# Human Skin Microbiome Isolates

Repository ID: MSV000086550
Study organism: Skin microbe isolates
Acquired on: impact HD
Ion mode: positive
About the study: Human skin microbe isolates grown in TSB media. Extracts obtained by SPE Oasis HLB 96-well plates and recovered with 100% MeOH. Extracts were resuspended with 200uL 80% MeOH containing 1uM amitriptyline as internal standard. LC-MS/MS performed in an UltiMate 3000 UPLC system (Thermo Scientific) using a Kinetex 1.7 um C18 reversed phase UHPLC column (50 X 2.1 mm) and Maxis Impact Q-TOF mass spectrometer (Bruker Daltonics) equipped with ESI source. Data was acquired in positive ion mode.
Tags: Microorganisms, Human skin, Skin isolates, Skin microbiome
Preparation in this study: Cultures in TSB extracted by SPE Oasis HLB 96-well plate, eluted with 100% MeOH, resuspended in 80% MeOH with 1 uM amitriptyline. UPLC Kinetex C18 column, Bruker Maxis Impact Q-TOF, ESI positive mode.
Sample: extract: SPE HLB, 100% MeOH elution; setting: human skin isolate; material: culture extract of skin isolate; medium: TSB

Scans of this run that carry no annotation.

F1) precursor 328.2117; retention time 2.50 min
70.0266:33 72.0426:8 86.0608:8 110.0400:6 129.0737:5 136.0485:4 139.0956:11 167.0937:4 169.1097:11 183.0911:4 183.1272:8 197.1064:4 212.0376:5 215.1192:11 229.1367:100 230.1394:9 258.0464:6

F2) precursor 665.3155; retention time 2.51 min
70.0269:7 86.0608:8 110.0393:8 116.0401:6 129.0738:6 136.0479:19 201.1031:12 203.0821:100 204.0855:11 207.0930:8 213.1036:6 217.0994:14 229.1006:66 230.1033:9 231.0793:8 235.1008:7 244.1125:28 245.0603:8 253.1138:6 300.1426:52 301.1456:9 314.1596:19 366.1566:7 435.2177:12 463.2118:5 634.3304:9 662.3264:15 663.3269:12

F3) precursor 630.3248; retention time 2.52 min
129.0735:6 147.0500:17 227.0848:6 240.1173:7 244.1125:100 245.1151:17 369.1838:8 387.1947:8 391.1899:10 630.3243:25

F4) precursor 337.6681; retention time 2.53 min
70.0267:23 72.0426:14 84.0087:5 130.0213:30 136.0478:21 143.0910:67 144.0942:5 147.0500:54 171.0890:10 227.0843:21 233.1108:46 234.1140:7 244.1123:100 245.1154:12 261.1080:16

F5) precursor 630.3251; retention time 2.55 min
129.0734:7 147.0502:18 217.1010:6 227.0848:6 240.1174:7 244.1126:100 245.1150:17 369.1836:8 387.1950:7 391.1900:10 411.2536:4 630.3247:23

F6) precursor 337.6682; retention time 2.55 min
70.0266:31 72.0429:19 84.0087:7 110.0397:6 115.0556:5 120.0510:9 129.0733:7 130.0212:33 136.0477:24 143.0909:71 144.0944:5 147.0500:61 171.0890:11 227.0839:22 233.1110:47 234.1142:8 244.1124:100 245.1151:11 261.1084:16

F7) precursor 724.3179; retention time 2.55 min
70.0268:4 120.0504:5 157.0720:4 167.0576:5 185.0702:12 215.1193:5 217.0632:14 226.0998:7 235.0917:6 244.1127:11 253.1023:7 267.1014:9 288.1058:7 295.0984:6 314.1372:8 323.1600:8 328.1547:6 331.1507:19 332.1509:7 392.1562:9 428.2079:100 429.2102:22 437.1973:33 438.2004:9 508.2375:5 722.3180:7 724.3176:6

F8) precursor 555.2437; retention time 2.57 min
70.0265:8 120.0507:17 136.0478:25 244.1123:6 245.0965:100 246.0997:15 283.1303:13

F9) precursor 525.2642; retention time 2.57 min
70.0267:9 86.0611:5 130.0215:8 147.0501:36 217.0998:4 227.0848:13 244.1124:100 245.1152:15 314.1585:5

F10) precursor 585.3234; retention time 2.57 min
70.0267:11 86.0610:11 101.0382:6 115.0561:6 131.0894:17 148.0343:7 169.1095:9 197.1076:14 198.1040:10 199.0872:34 208.0785:6 214.1357:7 225.1059:9 226.1006:43 227.0849:54 228.0882:8 229.1003:25 242.1329:16 247.1126:10 325.1765:10 339.1924:13 344.1714:100 345.1743:22 371.1839:7 438.2657:6 486.2516:23 487.2545:7 585.3231:19

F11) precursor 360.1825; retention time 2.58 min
70.0267:47 98.0264:4 103.0218:4 110.0400:5 116.0400:42 120.0508:88 121.0540:9 144.0538:15 169.0522:100 170.0552:13 171.0680:7 197.0500:10 213.1039:67 214.1069:7 215.0620:10 217.1144:63 218.1176:8 245.1108:9 263.1234:29

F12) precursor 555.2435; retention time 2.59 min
70.0267:7 120.0508:7 136.0480:10 147.0501:20 183.1270:15 211.1247:25 227.0845:7 244.1126:100 245.0974:40 246.1005:6 283.1304:5 310.2005:4 553.3324:11

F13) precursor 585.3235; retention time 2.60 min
70.0267:11 86.0610:14 131.0895:19 169.1096:4 183.0910:6 197.1073:7 199.0873:42 200.0904:5 208.0788:6 217.1001:5 225.1053:8 226.1006:13 227.0848:61 228.0875:10 229.1001:26 242.1331:14 244.1126:4 247.1124:11 314.1582:5 326.1600:5 339.1921:5 344.1714:100 345.1739:23 486.2523:6 585.3232:5

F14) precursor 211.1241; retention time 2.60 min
70.0266:31 86.0609:24 98.0266:22 114.0606:13 126.0493:4 127.0576:4 137.0433:4 138.1001:46 153.0404:14 154.0481:100 155.0531:7 155.1291:17 166.0982:4 183.1268:31 194.0961:5 211.1243:45

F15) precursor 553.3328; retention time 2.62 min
70.0267:8 120.0508:7 130.0213:4 136.0479:9 147.0500:23 183.1270:16 211.1246:26 227.0846:7 244.1123:100 245.0980:35 246.1009:4 283.1302:5 310.2000:4 553.3322:9

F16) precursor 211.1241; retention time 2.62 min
70.0265:30 86.0610:26 98.0266:26 114.0605:11 126.0495:4 127.0570:5 137.0433:4 138.1001:52 153.0401:14 154.0479:100 155.0530:7 155.1289:16 183.1267:31 194.0959:5 211.1242:41

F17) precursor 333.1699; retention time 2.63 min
119.0427:33 120.0494:7 172.0883:15 173.1034:5 190.1009:100 191.1045:11

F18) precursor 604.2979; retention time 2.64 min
70.0266:19 116.0399:22 136.0479:54 169.1097:69 170.1131:8 197.1075:65 198.1101:9 201.1029:10 227.0847:88 228.0874:11 229.1003:17 229.1366:10 233.1108:74 234.1140:11 244.1122:10 245.0973:14 261.1081:100 262.1113:19 326.1601:86 327.1628:18 342.1718:16 360.1822:39 361.1859:10 441.2285:22 461.2346:17 489.2300:69 490.2337:24 604.2974:40

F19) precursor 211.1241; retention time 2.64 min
70.0267:32 86.0610:21 98.0265:28 114.0604:15 127.0573:5 137.0432:5 138.1002:46 153.0404:15 154.0481:100 155.0535:7 155.1288:17 183.1267:32 194.0956:6 211.1245:42

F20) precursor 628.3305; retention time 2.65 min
70.0266:5 127.0576:6 155.0560:26 169.0734:4 186.1018:21 187.0495:10 197.1076:6 214.0991:5 243.1172:18 256.1136:9 261.1294:6 284.1105:54 285.1137:9 302.1226:7 318.1543:8 397.2008:6 415.2121:100 416.2153:28

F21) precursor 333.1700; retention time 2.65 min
119.0426:34 120.0490:8 172.0886:16 173.1031:5 190.1010:100 191.1043:11

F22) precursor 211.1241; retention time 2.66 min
70.0267:59 72.0063:8 86.0609:21 98.0265:31 110.0287:4 114.0605:38 126.0497:5 127.0571:6 137.0431:5 138.1001:67 139.1033:4 153.0401:15 154.0482:100 155.0533:8 155.1288:17 166.0982:10 183.1269:36 194.0966:10 211.1245:65

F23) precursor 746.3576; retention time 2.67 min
155.0559:13 169.1095:11 197.1076:12 217.1136:26 244.1124:30 244.1487:38 284.1106:55 285.1133:27 314.1585:9 369.2052:14 370.2074:10 383.1840:32 384.1869:27 397.2008:36 398.2041:27 428.2075:12 468.2775:15 469.2804:18 496.2735:26 497.2758:38 596.3472:15 644.3332:19 682.3565:28 683.3611:12 742.3997:15 743.4034:100 744.4050:32 746.3561:39

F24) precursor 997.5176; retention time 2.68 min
244.1127:4 266.1092:5 314.1594:25 315.1623:4 341.1714:4 346.1410:9 363.1682:9 428.2086:16 429.2101:4 446.2094:9 474.2055:54 475.2094:12 476.2570:3 524.3051:8 560.2693:3 571.2625:10 656.3528:16 657.3569:4 684.3486:83 685.3521:28 686.3548:8 722.3193:8 997.5170:100

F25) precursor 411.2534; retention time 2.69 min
70.0266:15 98.0629:10 112.0809:12 113.0399:6 141.1114:14 153.0766:100 154.0797:10 169.1098:56 170.1131:7 181.0746:29 197.1075:36 198.1102:5 199.0872:4 215.1198:75 216.1228:11 298.1632:40 299.1662:7

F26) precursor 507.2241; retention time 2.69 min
116.0400:32 120.0508:41 125.0416:16 153.0765:26 181.0746:90 182.0780:12 217.0819:16 217.1146:32 227.0999:55 228.1032:12 245.0789:49 245.1118:22 254.1129:29 255.0976:46 263.1235:32 283.0938:15 300.1218:22 300.1577:16 301.1273:11 310.1431:18 328.1545:100 329.1576:25 370.1676:14 392.1561:62 393.1590:17 443.2236:35 444.2264:11 507.2235:16

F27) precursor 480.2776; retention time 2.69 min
70.0266:10 116.0401:5 127.0575:17 155.0561:100 156.0590:10 183.1270:67 184.1301:9 211.1246:10 240.1537:21 252.1182:28 253.1210:5 268.1505:8 337.2130:53 338.2158:14 365.2093:20 366.2124:6 480.2768:5

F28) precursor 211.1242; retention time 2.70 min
70.0268:66 71.0305:4 72.0064:15 86.0615:5 98.0265:25 110.0281:7 114.0605:48 115.0233:3 127.0578:7 137.0441:4 138.1000:72 139.1035:5 140.0223:6 153.0397:7 154.0480:47 155.1297:10 166.0984:14 167.0364:21 183.1268:31 185.0489:10 194.0959:12 195.0704:41 211.1244:100

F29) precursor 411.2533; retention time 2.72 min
70.0268:15 98.0629:9 112.0810:13 113.0398:5 141.1117:13 153.0767:100 154.0800:11 169.1099:59 170.1130:7 181.0748:32 182.0779:4 197.1077:41 198.1106:6 199.0870:4 215.1198:83 216.1228:11 298.1634:42 299.1662:8

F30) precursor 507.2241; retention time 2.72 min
116.0399:30 120.0508:41 125.0418:16 153.0768:24 181.0747:86 182.0782:11 213.1042:13 217.0819:15 217.1146:32 227.0999:55 228.1037:11 245.0788:45 245.1113:19 254.1130:28 255.0973:45 263.1237:31 283.0942:15 300.1216:22 300.1575:17 301.1273:10 310.1428:19 328.1546:100 329.1580:25 370.1679:14 392.1561:57 393.1588:16 443.2238:31 507.2239:14

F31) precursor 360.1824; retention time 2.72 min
70.0267:28 103.0219:4 116.0399:31 120.0508:79 121.0542:7 144.0537:6 169.0522:41 170.0556:6 197.0498:4 213.1040:100 214.1070:11 217.1144:21 245.1118:6

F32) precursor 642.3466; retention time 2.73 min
70.0265:21 86.0609:14 115.0553:14 136.0480:12 155.0563:17 183.1271:29 198.1034:29 211.1246:33 212.0838:34 213.1042:14 215.1190:12 217.1056:14 226.1007:100 227.0949:14 244.1128:19 245.0980:27 263.1238:11 284.1114:12 314.1596:15 316.1751:36 325.1760:21 355.1522:41 357.1681:14 455.2109:13 472.2368:73 473.2355:26 527.2789:16 640.3676:37

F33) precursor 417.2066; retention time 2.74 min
70.0267:15 116.0400:13 120.0508:21 127.0576:100 128.0607:8 155.0560:91 156.0590:10 211.1245:5 217.1149:6 263.1239:4 274.1400:4 302.1373:6

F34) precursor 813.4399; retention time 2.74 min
155.0561:10 183.1273:26 187.0498:7 211.1248:35 217.0997:51 244.1125:23 268.1513:7 286.1264:11 294.1689:22 302.1377:14 312.1802:99 313.1832:17 318.1549:48 319.1586:7 383.1851:14 387.1803:7 417.2073:15 440.2453:8 496.2727:14 498.2531:12 510.2903:9 528.3006:100 529.3040:31 569.3286:8 579.3127:8 597.3240:61 598.3267:23 813.4390:24

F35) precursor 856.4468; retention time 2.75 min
155.0560:8 186.1016:8 214.0993:6 230.0962:4 244.1128:11 256.1138:5 263.1243:5 284.1104:59 285.1133:8 369.2053:22 397.2013:56 398.2036:12 468.2776:7 496.2736:28 497.2316:7 497.2752:7 610.3198:13 611.3213:5 625.3203:4 643.3306:100 644.3333:36 645.3357:7 709.3898:8 852.4885:4 853.4902:8 856.4457:18

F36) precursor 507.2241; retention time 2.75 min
70.0268:13 116.0401:34 120.0507:42 125.0419:17 153.0770:24 181.0746:88 182.0779:12 213.1039:25 217.0815:16 217.1145:34 227.0997:57 245.0786:47 245.1120:21 254.1130:30 255.0975:44 263.1238:33 283.0940:14 300.1215:20 300.1578:15 301.1271:12 310.1431:21 328.1546:100 329.1580:26 370.1675:14 392.1559:60 393.1586:17 443.2235:31 507.2235:14

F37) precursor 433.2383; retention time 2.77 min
70.0266:25 72.0427:5 116.0401:8 120.0508:15 141.0750:26 143.0910:9 166.0624:5 167.1305:4 169.0732:24 217.1147:14 244.1128:5 245.1118:6 263.1237:100 264.1268:17

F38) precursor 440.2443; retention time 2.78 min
70.0267:30 84.0449:7 86.0611:19 110.0399:13 111.0607:23 116.0397:11 120.0509:15 129.0732:18 130.0208:17 136.0480:9 142.0955:15 147.0502:47 167.1302:54 168.1334:8 169.1099:29 183.1277:8 195.1274:16 197.1068:12 199.0880:9 199.1239:18 213.1037:11 215.1198:19 223.1248:15 227.0852:16 227.1205:10 244.1122:100 245.1145:15 357.1704:9

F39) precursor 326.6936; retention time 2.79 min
70.0266:32 72.0425:17 84.0090:5 86.0609:29 100.0790:5 118.0560:10 128.0780:100 130.0211:29 139.0954:10 147.0501:56 157.1080:11 167.0938:5 169.1098:51 170.1126:5 171.0894:11 183.1269:8 185.1062:13 185.1425:43 186.1456:4 197.1074:15 211.1242:8 213.1041:11 213.1402:22 217.0991:18 227.0843:23 244.1123:84 245.1152:9 310.2002:7

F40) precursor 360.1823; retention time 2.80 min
70.0267:50 110.0397:4 116.0397:49 120.0507:100 121.0544:10 128.0782:4 158.0927:7 213.1039:60 214.1062:6 217.1142:83 218.1169:11 245.1117:8 263.1231:13

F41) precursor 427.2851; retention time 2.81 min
70.0267:25 72.0428:6 86.0611:13 116.0399:12 169.1099:40 183.1269:29 185.1426:13 197.1076:18 211.1246:36 215.1198:100 216.1231:13 310.2005:6

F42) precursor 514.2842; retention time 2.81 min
70.0267:10 159.0516:14 183.1271:5 187.0493:13 229.1367:100 230.1398:16

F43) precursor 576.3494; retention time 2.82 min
70.0266:5 110.0398:38 116.0401:16 138.0387:8 178.1111:22 183.1271:67 184.1301:9 206.1091:6 211.1246:76 212.1277:12 223.1370:100 224.1398:15 229.1368:13 251.1342:82 252.1369:15 326.1963:38 327.1997:9 439.2856:5 461.2822:14 462.2853:5 576.3494:17

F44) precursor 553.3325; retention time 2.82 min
70.0267:9 167.0575:7 183.1270:17 184.0861:10 195.0553:8 211.1246:18 212.0835:43 213.0906:5 229.1368:100 230.1400:15 239.1220:5 267.1191:7 308.1491:7 309.1340:18 325.1760:21 326.1636:9 343.1876:11 440.2448:20 441.2473:6 553.3326:26

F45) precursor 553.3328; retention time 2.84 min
70.0267:13 86.0612:6 167.0577:8 183.1270:20 184.0864:10 195.0563:9 211.1248:21 212.0838:47 213.1034:16 223.1376:5 229.1370:100 230.1405:16 239.1210:5 245.0976:8 267.1194:7 308.1496:6 309.1341:17 325.1759:19 326.1626:9 343.1879:10 440.2451:18 441.2473:5 459.2176:6 553.3329:20

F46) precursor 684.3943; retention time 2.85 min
86.0610:7 185.1428:5 213.0679:8 215.1200:18 230.0958:100 231.0986:13 243.1175:92 244.1207:12 329.1710:8 356.2089:50 357.2119:11 427.2857:7 455.2816:12

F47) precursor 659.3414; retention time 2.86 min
70.0267:5 217.1147:24 245.0972:100 246.1007:13 268.1509:9 392.1744:6 489.2308:14 490.2341:5

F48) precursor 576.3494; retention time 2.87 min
70.0268:7 86.0612:4 110.0398:39 116.0400:18 120.0507:7 138.0386:8 147.0496:8 178.1112:21 183.1271:67 184.1303:10 206.1091:6 211.1248:73 212.1273:12 219.0942:5 223.1369:100 224.1398:15 229.1370:15 244.1128:30 245.1114:6 251.1342:78 252.1372:13 326.1964:33 327.1995:7 439.2867:4 461.2827:12 576.3498:15

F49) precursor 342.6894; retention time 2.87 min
70.0268:19 72.0427:5 86.0611:46 102.0225:7 110.0396:5 116.0399:6 133.0327:11 183.0906:9 183.1272:9 185.1430:9 197.1073:7 211.1249:5 213.0674:30 215.1199:90 216.1230:10 230.0955:19 243.1170:100 244.1200:11

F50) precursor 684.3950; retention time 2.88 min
86.0611:10 185.1429:6 213.0679:9 215.1201:22 230.0957:85 231.0985:10 243.1173:100 244.1195:14 329.1709:7 356.2087:43 357.2118:9 427.2855:5 455.2810:9

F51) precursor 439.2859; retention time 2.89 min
70.0267:17 86.0611:11 98.0268:7 116.0401:9 126.0259:9 181.0749:6 183.1270:23 195.0914:4 211.1245:13 229.1369:100 230.1401:15 326.1965:68 327.1995:15
